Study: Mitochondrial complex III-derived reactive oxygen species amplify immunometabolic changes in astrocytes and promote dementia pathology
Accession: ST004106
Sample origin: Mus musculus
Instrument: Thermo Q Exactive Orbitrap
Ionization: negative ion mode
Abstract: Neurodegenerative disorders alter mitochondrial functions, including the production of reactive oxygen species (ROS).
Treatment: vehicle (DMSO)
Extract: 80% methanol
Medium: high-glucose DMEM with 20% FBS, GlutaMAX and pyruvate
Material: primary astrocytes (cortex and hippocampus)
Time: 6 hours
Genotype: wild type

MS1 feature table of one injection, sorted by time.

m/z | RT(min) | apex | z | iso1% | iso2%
658.164 | 11.39 | 6.4e4 | - | - | -
180.066 | 11.39 | 4.7e4 | - | - | -
166.051 | 11.39 | 4.1e4 | - | - | -
134.025 | 11.39 | 3.4e4 | - | - | -
475.097 | 11.41 | 3.1e5 | 1 | 26 | 20
82.954 | 11.41 | 2.9e5 | - | - | -
211.001 | 11.41 | 1.3e5 | - | - | -
594.146 | 11.41 | 1.3e5 | - | - | -
331.055 | 11.41 | 8.3e4 | - | - | -
343.090 | 11.41 | 8.0e4 | - | - | -
413.080 | 11.41 | 6.3e4 | - | - | -
205.989 | 11.41 | 6.1e4 | - | - | -
341.109 | 11.41 | 5.6e4 | - | - | -
125.044 | 11.41 | 5.3e4 | - | - | -
430.159 | 11.41 | 4.7e4 | - | - | -
112.052 | 11.41 | 3.9e4 | - | - | -
149.035 | 11.41 | 3.3e4 | - | - | -
204.004 | 11.43 | 3.0e5 | - | - | -
202.072 | 11.43 | 2.2e5 | - | - | -
156.912 | 11.43 | 2.1e5 | - | - | -
203.992 | 11.43 | 1.2e5 | - | - | -
487.179 | 11.43 | 1.2e5 | - | - | -
497.078 | 11.43 | 1.1e5 | - | - | -
322.071 | 11.43 | 9.0e4 | - | - | -
121.031 | 11.43 | 7.4e4 | - | - | -
591.181 | 11.43 | 6.0e4 | - | - | -
498.133 | 11.43 | 5.8e4 | - | - | -
766.106 | 11.43 | 5.7e4 | - | - | -
173.056 | 11.43 | 5.5e4 | - | - | -
289.067 | 11.43 | 5.5e4 | - | - | -
133.052 | 11.43 | 5.4e4 | - | - | -
595.141 | 11.43 | 5.2e4 | - | - | -
141.067 | 11.43 | 4.3e4 | - | - | -
280.103 | 11.45 | 3.6e5 | - | - | -
329.111 | 11.45 | 3.1e5 | 1 | 15 | -
74.025 | 11.45 | 2.7e5 | - | - | -
382.550 | 11.45 | 2.3e5 | 2 | 28 | -
166.993 | 11.45 | 2.1e5 | - | - | -
244.022 | 11.45 | 1.9e5 | - | - | -
228.049 | 11.45 | 1.8e5 | - | - | -
431.090 | 11.45 | 1.6e5 | - | - | -
164.071 | 11.45 | 1.4e5 | - | - | -
488.162 | 11.45 | 1.4e5 | - | - | -
167.021 | 11.45 | 1.1e5 | - | - | -
269.075 | 11.45 | 9.5e4 | - | - | -
171.102 | 11.45 | 7.7e4 | - | - | -
128.031 | 11.45 | 7.5e4 | - | - | -
416.115 | 11.45 | 7.0e4 | - | - | -
468.128 | 11.45 | 5.9e4 | - | - | -
534.160 | 11.45 | 4.7e4 | - | - | -
97.029 | 11.45 | 4.5e4 | - | - | -
204.033 | 11.45 | 4.3e4 | - | - | -
155.021 | 11.45 | 3.8e4 | - | - | -
228.036 | 11.47 | 4.2e5 | - | - | -
201.981 | 11.47 | 2.5e5 | - | - | -
337.050 | 11.47 | 2.3e5 | - | - | -
157.123 | 11.47 | 1.7e5 | - | - | -
363.098 | 11.47 | 1.3e5 | - | - | -
103.040 | 11.47 | 1.3e5 | - | - | -
427.156 | 11.47 | 9.4e4 | - | - | -
455.082 | 11.47 | 8.3e4 | - | - | -
469.126 | 11.47 | 7.7e4 | - | - | -
321.087 | 11.47 | 7.6e4 | - | - | -
173.045 | 11.47 | 6.3e4 | - | - | -
416.128 | 11.47 | 5.9e4 | - | - | -
484.103 | 11.47 | 5.6e4 | - | - | -
87.045 | 11.47 | 4.4e4 | - | - | -
186.041 | 11.47 | 4.3e4 | - | - | -
181.976 | 11.47 | 4.1e4 | - | - | -
136.048 | 11.47 | 4.1e4 | - | - | -
243.029 | 11.47 | 3.9e4 | - | - | -
168.027 | 11.49 | 3.3e5 | - | - | -
337.062 | 11.49 | 2.1e5 | 1 | 23 | -
364.037 | 11.49 | 9.6e4 | - | - | -
615.124 | 11.49 | 8.9e4 | - | - | -
168.013 | 11.49 | 7.6e4 | - | - | -
156.998 | 11.49 | 6.9e4 | - | - | -
230.034 | 11.49 | 6.1e4 | - | - | -
246.971 | 11.49 | 5.4e4 | - | - | -
222.070 | 11.49 | 3.7e4 | - | - | -
317.057 | 11.49 | 3.4e4 | - | - | -
146.000 | 11.51 | 2.0e5 | - | - | -
152.002 | 11.51 | 1.6e5 | - | - | -
455.095 | 11.51 | 1.5e5 | - | - | -
293.099 | 11.51 | 1.5e5 | - | - | -
146.057 | 11.51 | 1.1e5 | - | - | -
227.960 | 11.51 | 9.3e4 | - | - | -
252.000 | 11.51 | 9.0e4 | - | - | -
206.001 | 11.51 | 8.8e4 | - | - | -
441.099 | 11.51 | 8.2e4 | - | - | -
497.094 | 11.51 | 7.2e4 | - | - | -
184.971 | 11.51 | 6.7e4 | - | - | -
94.972 | 11.51 | 6.1e4 | - | - | -
412.145 | 11.51 | 5.8e4 | - | - | -
595.108 | 11.51 | 5.7e4 | - | - | -
573.126 | 11.51 | 5.1e4 | - | - | -
146.020 | 11.51 | 5.1e4 | - | - | -
79.956 | 11.51 | 4.6e4 | - | - | -
413.045 | 11.51 | 4.4e4 | - | - | -
250.039 | 11.51 | 3.8e4 | - | - | -
229.083 | 11.53 | 3.8e5 | - | - | -
193.035 | 11.53 | 1.8e5 | - | - | -
145.998 | 11.53 | 1.8e5 | - | - | -
250.019 | 11.53 | 9.0e4 | - | - | -
127.040 | 11.53 | 8.6e4 | - | - | -
450.172 | 11.53 | 8.1e4 | - | - | -
128.040 | 11.53 | 7.4e4 | - | - | -
455.114 | 11.53 | 5.7e4 | - | - | -
397.988 | 11.53 | 5.5e4 | - | - | -
192.033 | 11.53 | 5.5e4 | - | - | -
71.517 | 11.53 | 4.8e4 | - | - | -
100.933 | 11.53 | 4.8e4 | - | - | -
102.028 | 11.53 | 4.8e4 | - | - | -
245.078 | 11.53 | 4.2e4 | - | - | -
165.067 | 11.53 | 3.6e4 | - | - | -
320.011 | 11.55 | 2.7e5 | - | - | -
351.066 | 11.55 | 1.9e5 | 1 | 27 | -
220.028 | 11.55 | 1.9e5 | - | - | -
322.114 | 11.55 | 1.2e5 | - | - | -
196.028 | 11.55 | 1.2e5 | - | - | -
469.110 | 11.55 | 7.5e4 | - | - | -
275.088 | 11.55 | 7.1e4 | - | - | -
100.040 | 11.55 | 5.7e4 | - | - | -
406.018 | 11.55 | 4.0e4 | - | - | -
258.038 | 11.57 | 1.9e5 | - | - | -
351.078 | 11.57 | 1.6e5 | - | - | -
257.078 | 11.57 | 1.3e5 | - | - | -
468.010 | 11.57 | 1.1e5 | - | - | -
343.127 | 11.57 | 1.0e5 | - | - | -
160.070 | 11.57 | 9.6e4 | - | - | -
334.027 | 11.57 | 9.2e4 | - | - | -
489.113 | 11.57 | 6.8e4 | - | - | -
165.055 | 11.57 | 6.5e4 | - | - | -
345.070 | 11.57 | 6.0e4 | - | - | -
202.018 | 11.57 | 4.7e4 | - | - | -
520.100 | 11.57 | 4.0e4 | - | - | -
259.986 | 11.59 | 2.7e5 | - | - | -
160.068 | 11.59 | 2.0e5 | - | - | -
160.067 | 11.59 | 1.6e5 | - | - | -
197.986 | 11.59 | 1.3e5 | - | - | -
365.081 | 11.59 | 1.3e5 | - | - | -
215.997 | 11.59 | 1.2e5 | - | - | -
547.121 | 11.59 | 7.6e4 | - | - | -
151.051 | 11.59 | 6.6e4 | - | - | -
469.097 | 11.59 | 6.6e4 | - | - | -
160.007 | 11.59 | 6.1e4 | - | - | -
160.115 | 11.59 | 5.3e4 | - | - | -
344.018 | 11.59 | 5.1e4 | - | - | -
264.035 | 11.59 | 5.1e4 | - | - | -
189.040 | 11.59 | 4.7e4 | - | - | -
223.025 | 11.59 | 4.7e4 | - | - | -
160.050 | 11.59 | 4.5e4 | - | - | -
416.140 | 11.59 | 4.2e4 | - | - | -
491.092 | 11.59 | 4.1e4 | - | - | -
243.044 | 11.59 | 4.1e4 | - | - | -
149.994 | 11.59 | 4.0e4 | - | - | -
155.035 | 11.59 | 3.3e4 | - | - | -
182.043 | 11.61 | 3.5e5 | - | - | -
272.054 | 11.61 | 3.2e5 | - | - | -
301.065 | 11.61 | 2.8e5 | - | - | -
160.054 | 11.61 | 2.4e5 | - | - | -
343.099 | 11.61 | 2.3e5 | 1 | 24 | -
343.112 | 11.61 | 2.0e5 | - | - | -
218.020 | 11.61 | 1.6e5 | - | - | -
365.093 | 11.61 | 1.2e5 | - | - | -
241.976 | 11.61 | 6.5e4 | - | - | -
294.083 | 11.61 | 5.9e4 | - | - | -
129.092 | 11.61 | 5.7e4 | - | - | -
511.094 | 11.61 | 4.9e4 | - | - | -
103.004 | 11.61 | 4.6e4 | - | - | -
117.075 | 11.61 | 4.5e4 | - | - | -
427.060 | 11.61 | 4.4e4 | - | - | -
220.017 | 11.61 | 4.4e4 | - | - | -
387.076 | 11.61 | 4.4e4 | - | - | -
248.023 | 11.61 | 4.3e4 | - | - | -
131.091 | 11.61 | 3.7e4 | - | - | -
144.066 | 11.63 | 2.2e5 | - | - | -
280.020 | 11.63 | 1.6e5 | - | - | -
307.151 | 11.63 | 9.0e4 | - | - | -
302.099 | 11.63 | 8.1e4 | - | - | -
152.035 | 11.63 | 7.4e4 | - | - | -
866.853 | 11.63 | 5.8e4 | - | - | -
441.079 | 11.63 | 5.7e4 | - | - | -
215.067 | 11.63 | 5.5e4 | - | - | -
449.042 | 11.63 | 5.1e4 | - | - | -
577.232 | 11.63 | 4.9e4 | - | - | -
487.100 | 11.63 | 4.5e4 | - | - | -
305.064 | 11.63 | 3.6e4 | - | - | -
132.024 | 11.65 | 3.2e5 | - | - | -
301.052 | 11.65 | 1.3e5 | - | - | -
259.057 | 11.65 | 1.1e5 | - | - | -
132.023 | 11.65 | 1.1e5 | - | - | -
171.020 | 11.65 | 9.5e4 | - | - | -
294.036 | 11.65 | 7.5e4 | - | - | -
270.047 | 11.65 | 7.1e4 | - | - | -
235.953 | 11.65 | 5.3e4 | - | - | -
132.021 | 11.65 | 5.1e4 | - | - | -
139.999 | 11.65 | 4.7e4 | - | - | -
112.922 | 11.65 | 4.4e4 | - | - | -
119.025 | 11.65 | 3.5e4 | - | - | -
